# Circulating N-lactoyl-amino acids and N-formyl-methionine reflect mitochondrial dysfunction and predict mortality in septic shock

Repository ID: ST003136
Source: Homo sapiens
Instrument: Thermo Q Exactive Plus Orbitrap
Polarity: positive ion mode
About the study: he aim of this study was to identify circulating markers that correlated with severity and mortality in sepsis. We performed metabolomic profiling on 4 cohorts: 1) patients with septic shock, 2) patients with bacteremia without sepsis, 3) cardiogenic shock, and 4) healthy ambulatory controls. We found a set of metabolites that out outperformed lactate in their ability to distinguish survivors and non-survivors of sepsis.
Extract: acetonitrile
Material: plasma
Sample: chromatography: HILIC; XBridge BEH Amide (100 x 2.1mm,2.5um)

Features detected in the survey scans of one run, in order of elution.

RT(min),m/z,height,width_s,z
3.74,173.081,4.5e4,15,-
3.74,157.086,4.4e4,11,-
3.74,113.046,4.1e4,22,-
3.76,445.595,7.5e5,10,2
3.76,175.071,4.6e5,7,-
3.76,258.170,2.9e5,8,1
3.76,113.060,2.7e5,5,-
3.76,315.232,1.3e5,5,-
3.76,144.982,1.3e5,42,-
3.76,544.312,1.2e5,6,-
3.76,301.118,1.0e5,15,-
3.76,102.066,8.9e4,8,-
3.76,126.055,8.8e4,13,-
3.76,123.055,8.6e4,19,-
3.76,282.134,7.1e4,8,-
3.76,131.058,5.9e4,8,-
3.76,97.076,5.5e4,25,-
3.76,337.175,5.1e4,5,-
3.76,206.067,4.5e4,41,-
3.76,81.070,4.2e4,26,-
3.76,185.081,3.4e4,17,-
3.78,271.092,8.3e5,7,1
3.78,527.049,6.1e5,5,1
3.78,196.061,5.9e5,6,-
3.78,254.220,4.4e5,6,-
3.78,466.316,3.7e5,7,1
3.78,268.075,3.6e5,7,-
3.78,269.190,3.4e5,5,-
3.78,287.200,3.1e5,5,-
3.78,85.028,3.0e5,8,-
3.78,323.171,2.3e5,12,-
3.78,448.306,1.7e5,7,1
3.78,393.223,1.6e5,10,1
3.78,430.295,1.6e5,7,1
3.78,284.147,1.3e5,8,-
3.78,230.102,1.3e5,8,-
3.78,498.270,1.3e5,10,-
3.78,364.196,1.1e5,6,-
3.78,483.342,1.0e5,5,-
3.78,251.180,9.7e4,5,-
3.78,187.097,9.6e4,10,-
3.78,229.155,9.1e4,5,-
3.78,412.284,8.6e4,5,-
3.78,297.221,8.5e4,5,-
3.78,239.106,5.5e4,15,-
3.80,414.054,4.2e5,5,-
3.80,269.059,4.0e5,11,1
3.80,128.071,3.9e5,10,-
3.80,150.113,2.5e5,5,-
3.80,180.102,2.1e5,9,-
3.80,256.224,1.5e5,7,-
3.80,196.047,1.2e5,5,-
3.80,189.069,1.2e5,7,-
3.80,252.125,1.0e5,6,-
3.80,223.054,9.5e4,10,-
3.80,316.086,8.6e4,11,-
3.80,153.127,7.2e4,5,-
3.80,146.980,6.0e4,51,-
3.80,225.076,4.7e4,7,-
3.80,95.060,4.5e4,14,-
3.80,122.060,3.6e4,17,-
3.82,244.066,5.3e5,9,-
3.82,100.112,4.2e5,11,1
3.82,186.113,3.5e5,9,-
3.82,251.075,1.4e5,10,-
3.82,243.069,1.3e5,7,-
3.82,485.119,8.8e4,6,-
3.82,253.109,7.4e4,5,-
3.82,270.135,6.2e4,5,-
3.82,221.092,5.6e4,7,-
3.82,374.109,5.4e4,5,-
3.82,227.039,5.3e4,7,-
3.82,250.079,3.6e4,6,-
3.84,231.134,6.5e5,5,-
3.84,100.022,3.3e5,9,-
3.84,266.139,3.2e5,7,1
3.84,274.119,2.4e5,6,-
3.84,229.118,2.3e5,6,-
3.84,112.039,1.7e5,5,-
3.84,431.097,1.3e5,6,-
3.84,273.144,1.3e5,5,-
3.84,133.043,7.6e4,6,-
3.84,538.149,7.3e4,7,-
3.84,599.379,6.3e4,6,-
3.84,277.209,4.6e4,7,-
3.84,290.106,4.5e4,9,-
3.86,269.139,6.6e5,5,-
3.86,337.143,3.0e5,12,-
3.86,118.065,2.4e5,5,-
3.86,530.333,2.0e5,6,-
3.86,299.139,2.0e5,12,1
3.86,197.067,1.7e5,4,-
3.86,206.118,1.6e5,7,-
3.86,413.070,1.5e5,12,-
3.86,301.253,1.5e5,5,-
3.86,528.317,1.3e5,5,-
3.86,408.180,1.3e5,10,-
3.86,248.077,9.4e4,14,-
3.86,251.128,9.2e4,5,-
3.86,180.087,8.6e4,11,-
3.86,254.824,7.7e4,14,-
3.86,312.156,7.6e4,11,-
3.86,212.113,6.3e4,6,-
3.86,364.142,5.8e4,17,-
3.86,217.097,5.6e4,5,-
3.86,258.818,4.8e4,11,-
3.86,285.144,4.7e4,9,-
3.86,183.113,4.2e4,8,-
3.86,312.782,3.9e4,11,-
3.86,138.066,3.9e4,39,-
3.86,279.232,3.6e4,8,-
3.89,137.046,6.2e5,6,-
3.89,535.288,4.5e5,5,1
3.89,298.115,4.0e5,6,-
3.89,104.071,3.3e5,19,-
3.89,170.081,2.7e5,8,-
3.89,166.072,2.4e5,10,-
3.89,134.060,2.1e5,5,-
3.89,179.074,1.9e5,5,-
3.89,209.117,1.6e5,5,-
3.89,145.032,1.5e5,8,-
3.89,360.069,1.5e5,5,-
3.89,249.021,1.4e5,6,-
3.89,89.035,1.4e5,12,-
3.89,477.285,1.4e5,5,-
3.89,269.088,1.2e5,6,-
3.89,256.821,1.2e5,13,-
3.89,346.064,1.0e5,6,-
3.89,433.259,9.5e4,5,-
3.89,217.069,9.4e4,9,-
3.89,173.129,9.4e4,9,-
3.89,188.092,9.3e4,12,-
3.89,557.270,8.8e4,5,-
3.89,343.006,8.4e4,9,-
3.89,98.919,7.7e4,13,-
3.89,371.138,7.6e4,14,-
3.89,235.133,7.4e4,4,-
3.89,142.061,7.1e4,11,-
3.89,203.082,7.0e4,10,-
3.89,314.780,6.9e4,14,-
3.89,222.076,6.9e4,5,-
3.89,335.067,5.9e4,16,-
3.89,288.119,5.9e4,6,-
3.89,256.118,5.7e4,14,-
3.89,250.988,5.7e4,11,-
3.89,341.009,5.1e4,8,-
3.89,316.777,4.8e4,11,-
3.89,716.026,4.7e4,21,-
3.89,101.060,4.5e4,34,-
3.89,720.019,4.4e4,8,-
3.89,129.102,4.4e4,33,-
3.89,139.025,3.8e4,5,-
3.89,272.795,3.7e4,11,-
3.89,105.070,3.7e4,10,-
3.89,287.160,3.5e4,5,-
3.91,80.948,9.0e5,9,-
3.91,82.945,3.4e5,13,-
3.91,96.922,2.4e5,13,-
3.91,162.058,2.3e5,8,-
3.91,75.055,2.2e5,56,-
3.91,287.100,2.1e5,14,-
3.91,125.071,1.8e5,23,-
3.91,168.066,1.5e5,6,-
3.91,155.045,1.3e5,5,-
3.91,172.072,1.2e5,8,-
3.91,138.907,1.0e5,11,-
3.91,291.119,9.8e4,8,-
3.91,98.071,9.1e4,50,-
3.91,140.904,7.8e4,11,-
3.91,430.317,7.4e4,5,-
3.91,345.003,6.9e4,10,-
3.91,112.896,6.4e4,13,-
3.91,189.087,6.3e4,8,-
3.91,291.069,5.4e4,5,-
3.91,200.859,4.6e4,11,-
3.91,325.151,4.6e4,5,-
3.91,274.165,4.1e4,6,-
3.91,223.089,3.7e4,5,-
3.91,163.054,3.7e4,13,-
3.93,263.103,3.5e5,6,1
3.93,134.027,1.5e5,6,-
3.93,198.862,1.3e5,13,-
3.93,362.081,6.1e4,5,-
3.93,88.022,6.0e4,8,-
3.93,219.084,5.9e4,5,-
3.93,194.054,5.5e4,6,-
3.93,237.087,5.2e4,6,-
3.93,172.133,4.5e4,26,-
3.93,347.961,4.2e4,5,-
3.93,349.958,3.5e4,6,-
3.95,270.170,3.9e5,8,1
3.95,313.101,1.6e5,8,1
3.95,196.865,1.3e5,13,-
3.95,285.085,1.2e5,5,-
3.95,300.181,1.0e5,8,-
3.95,224.128,5.0e4,6,-
3.95,220.119,4.5e4,8,-
3.95,326.196,4.4e4,6,-
3.95,101.035,4.4e4,33,-
3.97,174.113,2.0e5,5,-
3.97,183.069,1.9e5,8,-
3.97,416.593,1.3e5,8,2
3.97,325.097,1.1e5,4,-
3.97,275.106,8.8e4,17,-
3.97,317.056,5.8e4,19,-
3.97,568.348,5.7e4,5,-
3.97,224.074,5.1e4,6,-
3.97,297.089,4.8e4,6,-
3.97,196.095,4.5e4,6,-
3.97,238.071,4.5e4,5,-
3.97,99.092,3.7e4,8,-
3.99,302.196,2.7e5,8,1
3.99,104.992,2.4e5,13,-
3.99,158.027,1.8e5,6,-
3.99,160.133,1.7e5,8,-
3.99,73.076,1.6e5,8,-
3.99,195.088,9.2e4,10,-
3.99,205.051,9.1e4,8,-
3.99,136.048,5.2e4,8,-
3.99,195.113,3.3e4,5,-
4.01,307.020,2.6e5,5,-
4.01,251.128,9.2e4,5,-
4.01,128.954,4.6e4,5,-
4.01,88.112,3.8e4,8,-
4.01,107.967,3.6e4,6,-
4.03,244.154,4.0e5,9,1
4.03,176.038,1.7e5,7,-
4.05,146.060,9.8e5,4,1
4.05,196.108,4.9e5,5,-
4.05,475.133,3.6e5,6,1
4.05,462.197,3.4e5,6,-
4.05,157.076,2.5e5,6,-
4.05,265.035,2.5e5,7,-
4.05,701.204,1.7e5,5,-
4.05,679.222,1.3e5,5,-
4.05,489.134,7.7e4,4,-
4.07,271.075,8.8e5,5,-
4.07,293.056,7.4e5,6,-
4.07,132.081,6.3e5,6,-
4.07,91.054,5.8e5,4,-
4.07,394.995,4.7e5,6,-
4.07,206.095,4.1e5,6,-
4.07,431.169,4.1e5,5,-
4.07,130.065,3.9e5,8,-
4.07,560.306,3.9e5,5,-
4.07,351.031,3.4e5,6,-
4.07,170.060,2.9e5,5,-
4.07,291.031,2.3e5,9,-
4.07,467.152,2.1e5,7,-
4.07,189.068,2.0e5,6,-
4.07,176.128,1.9e5,11,-
4.07,380.256,1.6e5,14,-
4.07,257.099,1.4e5,7,-
4.07,115.054,1.0e5,9,-
4.07,135.081,9.7e4,16,-
4.07,142.065,9.6e4,6,-
4.07,160.076,9.0e4,5,-
4.07,97.028,8.3e4,8,-
4.07,427.160,6.1e4,5,-
4.07,329.005,4.3e4,20,-
4.09,144.081,9.5e5,8,1
4.09,126.012,4.9e5,5,-
4.09,166.110,3.7e5,8,-
4.09,102.046,2.6e5,5,-
4.09,453.151,2.6e5,7,-
4.09,117.057,2.4e5,7,-
4.09,260.047,2.2e5,6,-
4.09,120.095,1.8e5,5,-
4.09,416.977,1.8e5,7,-
4.09,758.568,1.7e5,16,1
4.09,516.110,1.5e5,5,-
4.09,85.028,1.4e5,5,-
4.09,120.092,1.3e5,8,-
4.09,760.582,1.1e5,16,-
4.09,359.112,1.0e5,7,-
4.09,279.081,9.5e4,5,-
4.09,224.095,8.1e4,8,-
4.09,97.040,6.7e4,72,-
4.09,89.071,5.5e4,58,-
4.11,281.031,8.8e5,6,-
4.11,207.113,5.9e5,6,-
4.11,77.038,5.3e5,7,-
4.11,472.102,4.0e5,6,-
4.11,93.070,3.5e5,5,-
4.11,79.054,2.8e5,6,-
4.11,296.070,2.7e5,5,-
4.11,158.118,2.3e5,9,-
4.11,105.070,2.0e5,7,-
4.11,74.024,2.0e5,6,-
4.11,494.082,1.7e5,7,-
4.11,163.086,1.4e5,7,-
4.11,782.567,1.1e5,10,-
4.11,409.067,9.9e4,5,-
4.11,78.046,8.6e4,5,-
4.11,457.161,6.1e4,11,-
4.11,263.150,5.1e4,8,-
4.13,94.065,1.0e6,7,-
4.13,190.086,9.7e5,7,1
4.13,136.076,6.5e5,6,-
4.13,115.075,5.8e5,7,-
4.13,198.062,4.0e5,6,-
4.13,593.333,3.5e5,9,1
4.13,436.121,2.6e5,8,1
4.13,148.076,2.5e5,7,-
4.13,104.062,1.7e5,7,-
4.13,170.092,1.3e5,8,-
4.13,130.098,1.2e5,5,-
4.13,501.198,1.1e5,13,-
4.13,74.071,1.1e5,7,-
4.13,263.139,1.1e5,6,-
4.13,623.182,9.4e4,7,-
4.13,229.154,9.3e4,8,-
4.13,71.049,7.4e4,5,-
4.13,128.107,6.5e4,40,-
4.13,152.057,6.5e4,9,-
4.13,97.065,6.2e4,15,-
4.15,253.056,9.6e5,6,-
4.15,247.048,7.6e5,6,-
4.15,319.069,7.3e5,5,-
4.15,397.111,5.8e5,7,-
4.15,85.028,3.5e5,5,-
4.15,302.196,3.3e5,6,-
4.15,234.167,2.6e5,6,-
4.15,430.091,2.3e5,5,-
4.15,204.042,2.2e5,9,-
4.15,584.171,2.1e5,5,-
4.15,430.161,2.0e5,32,-
4.15,275.124,2.0e5,6,-
4.15,236.171,1.8e5,6,-
4.15,440.117,1.8e5,6,-
4.15,113.082,1.8e5,9,-
4.15,313.085,1.8e5,8,-
4.15,477.213,1.7e5,8,-
4.15,119.073,1.7e5,8,-
4.15,261.094,1.3e5,7,-
4.15,88.087,1.2e5,9,-
4.15,290.134,1.2e5,6,-
4.15,173.081,1.2e5,6,-
4.15,214.088,1.2e5,10,-
4.15,595.348,1.1e5,6,-
4.15,85.051,1.1e5,6,-
4.15,562.189,1.1e5,3,-
4.15,174.055,1.0e5,8,-
4.15,297.106,9.9e4,5,-
4.15,112.051,9.8e4,10,-
4.15,395.195,9.4e4,25,-
4.15,147.113,9.4e4,8,-
4.15,116.082,7.5e4,8,-
4.17,296.149,8.2e5,6,1
4.17,131.106,4.0e5,7,-
4.17,591.317,3.4e5,9,1
4.17,254.059,3.1e5,6,-
4.17,173.092,2.7e5,8,-
4.17,203.053,2.1e5,10,-
4.17,154.061,1.9e5,5,-
4.17,646.416,1.8e5,6,-
4.17,226.024,1.7e5,8,-
4.17,339.166,1.5e5,5,-
4.17,452.073,1.5e5,3,-
4.17,455.069,1.3e5,10,-
4.17,226.082,9.9e4,6,-
4.17,651.370,8.6e4,5,-
4.17,214.144,7.7e4,8,-
4.17,71.060,7.5e4,13,-
4.17,110.071,7.4e4,68,-
4.17,451.136,7.3e4,10,-
4.17,786.599,6.8e4,15,-
4.19,268.090,3.7e5,7,-
4.19,256.118,2.9e5,7,-
4.19,135.003,1.8e5,9,-
4.19,203.139,1.3e5,5,-
4.19,309.142,7.3e4,5,-
4.21,223.021,1.5e5,6,-
4.21,287.160,1.4e5,12,-
4.21,444.223,1.1e5,5,-
4.23,304.161,4.3e5,6,-
4.23,183.074,3.1e5,5,-
4.23,80.948,2.4e5,9,-
4.23,363.126,2.3e5,6,-
4.23,337.142,1.9e5,15,-
4.23,326.146,1.7e5,8,-
4.23,220.064,1.6e5,6,-
4.23,268.009,1.5e5,9,-
4.23,249.110,1.4e5,6,-
4.23,82.945,1.2e5,7,-
4.23,191.081,7.9e4,7,-
4.23,495.147,5.6e4,6,-
4.23,327.964,5.6e4,5,-
4.23,117.066,5.1e4,21,-
4.25,146.118,2.1e5,8,-
4.25,329.142,2.0e5,5,-
4.25,188.092,1.8e5,5,-
4.25,161.092,1.4e5,5,-
4.25,234.024,1.4e5,5,-
4.25,117.114,1.3e5,6,-
4.25,511.054,1.2e5,5,-
4.25,217.068,1.2e5,7,-
4.25,75.031,1.1e5,7,-
4.25,153.090,9.3e4,6,-
4.25,154.085,7.0e4,6,-
